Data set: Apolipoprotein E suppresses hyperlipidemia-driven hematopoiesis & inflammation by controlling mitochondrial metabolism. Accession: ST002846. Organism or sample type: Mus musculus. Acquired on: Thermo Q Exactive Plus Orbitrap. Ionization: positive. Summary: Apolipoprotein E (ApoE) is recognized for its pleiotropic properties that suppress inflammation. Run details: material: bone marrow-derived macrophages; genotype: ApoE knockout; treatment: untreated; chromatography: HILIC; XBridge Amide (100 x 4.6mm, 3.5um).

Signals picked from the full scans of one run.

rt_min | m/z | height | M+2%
5.86 | 650.010 | 1.9e5 | -
5.86 | 684.829 | 1.9e5 | -
5.86 | 675.924 | 1.8e5 | -
5.86 | 632.199 | 1.8e5 | -
5.86 | 698.338 | 1.8e5 | -
5.86 | 680.927 | 1.8e5 | -
5.86 | 662.718 | 1.7e5 | -
5.86 | 719.895 | 1.6e5 | -
5.86 | 739.686 | 1.6e5 | -
5.86 | 693.937 | 1.6e5 | -
5.86 | 698.037 | 1.5e5 | -
5.86 | 695.770 | 1.5e5 | -
5.86 | 636.803 | 1.4e5 | -
5.86 | 734.570 | 1.3e5 | -
5.86 | 739.574 | 1.3e5 | -
5.86 | 698.239 | 1.3e5 | -
5.86 | 680.326 | 1.3e5 | -
5.86 | 708.443 | 1.3e5 | -
5.86 | 724.786 | 1.2e5 | -
5.86 | 663.319 | 1.2e5 | -
5.86 | 749.247 | 1.2e5 | -
5.86 | 627.595 | 1.1e5 | -
5.86 | 719.673 | 7.2e4 | -
5.89 | 689.333 | 2.4e5 | -
5.89 | 697.938 | 1.8e5 | -
5.89 | 706.942 | 1.6e5 | -
5.89 | 190.144 | 1.6e5 | -
5.89 | 61.040 | 1.2e5 | -
5.89 | 200.034 | 1.2e5 | -
5.89 | 725.451 | 1.2e5 | -
5.89 | 725.009 | 1.2e5 | -
5.89 | 184.057 | 1.1e5 | -
6.03 | 757.435 | 1.2e5 | -
6.03 | 769.126 | 7.4e4 | -
6.09 | 755.230 | 9.7e4 | -
6.09 | 755.008 | 9.6e4 | -
6.09 | 757.510 | 9.1e4 | -
6.09 | 760.273 | 8.9e4 | -
6.09 | 753.390 | 8.3e4 | -
6.12 | 746.466 | 9.3e4 | -
